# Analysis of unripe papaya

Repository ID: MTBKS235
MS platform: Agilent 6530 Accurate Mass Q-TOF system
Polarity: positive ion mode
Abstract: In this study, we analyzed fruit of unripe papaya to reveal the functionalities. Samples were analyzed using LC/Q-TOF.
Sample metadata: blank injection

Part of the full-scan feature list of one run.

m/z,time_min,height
644.482,34.35,1.2e3
279.157,34.35,1.4e3
441.357,34.36,1.3e3
117.093,34.36,1.2e3
158.153,34.36,1.6e3
158.081,34.36,1.6e3
115.084,34.36,1.3e3
388.393,34.37,2.3e3
482.402,34.37,1.2e3
228.194,34.37,1.8e3
102.088,34.37,1.3e3
628.492,34.38,1.2e3
275.263,34.38,1.8e3
230.247,34.39,2.0e3
408.311,34.39,1.8e3
386.397,34.40,1.4e3
98.061,34.40,1.9e3
275.260,34.41,1.7e3
380.335,34.42,2.1e3
308.279,34.43,1.5e3
584.472,34.43,1.3e3
228.198,34.43,2.3e3
158.964,34.43,1.5e3
427.379,34.43,1.4e3
279.158,34.44,1.8e3
425.214,34.45,1.3e3
284.328,34.45,1.2e3
185.094,34.46,1.9e3
102.085,34.46,1.3e3
420.317,34.46,1.4e3
556.440,34.47,1.4e3
394.349,34.47,1.2e3
424.284,34.48,1.3e3
640.583,34.49,1.7e3
149.026,34.49,1.2e3
228.194,34.49,1.7e3
149.023,34.51,1.4e3
185.095,34.54,1.7e3
553.486,34.54,1.2e3
438.378,34.54,1.4e3
308.280,34.54,1.5e3
445.119,34.55,1.4e3
463.133,34.55,1.2e3
102.087,34.56,1.4e3
193.142,34.57,1.2e3
552.484,34.61,2.5e3
149.024,34.61,1.5e3
274.275,34.61,1.8e3
284.330,34.61,1.5e3
335.279,34.63,1.3e3
382.440,34.63,1.6e3
528.410,34.63,2.4e3
228.197,34.64,1.9e3
185.095,34.66,1.8e3
60.045,34.67,2.3e3
115.085,34.67,1.4e3
420.321,34.67,1.3e3
424.359,34.68,2.1e3
230.250,34.68,1.8e3
149.022,34.69,1.3e3
341.396,34.70,1.8e3
279.159,34.71,1.4e3
218.210,34.71,1.2e3
695.143,34.71,1.3e3
540.447,34.72,1.3e3
556.438,34.73,1.5e3
291.252,34.73,1.3e3
410.346,34.73,1.4e3
149.024,34.74,1.2e3
308.279,34.75,1.4e3
660.488,34.75,1.3e3
424.359,34.76,2.1e3
230.246,34.76,2.1e3
508.455,34.76,2.4e3
228.195,34.77,1.7e3
468.388,34.78,1.8e3
284.331,34.79,1.2e3
185.094,34.80,1.8e3
102.088,34.80,1.4e3
228.199,34.82,1.4e3
427.378,34.83,1.6e3
279.160,34.83,1.6e3
482.400,34.84,1.4e3
312.361,34.85,1.7e3
308.282,34.86,1.2e3
415.319,34.86,2.2e3
284.331,34.86,1.4e3
341.399,34.87,1.2e3
572.436,34.88,2.4e3
434.334,34.89,2.2e3
158.964,34.89,1.6e3
193.144,34.89,1.4e3
336.306,34.90,1.5e3
352.306,34.91,2.5e3
158.081,34.91,1.5e3
261.109,34.91,2.2e3
464.427,34.91,1.7e3
102.085,34.92,1.5e3
98.064,34.92,1.3e3
228.199,34.93,1.5e3
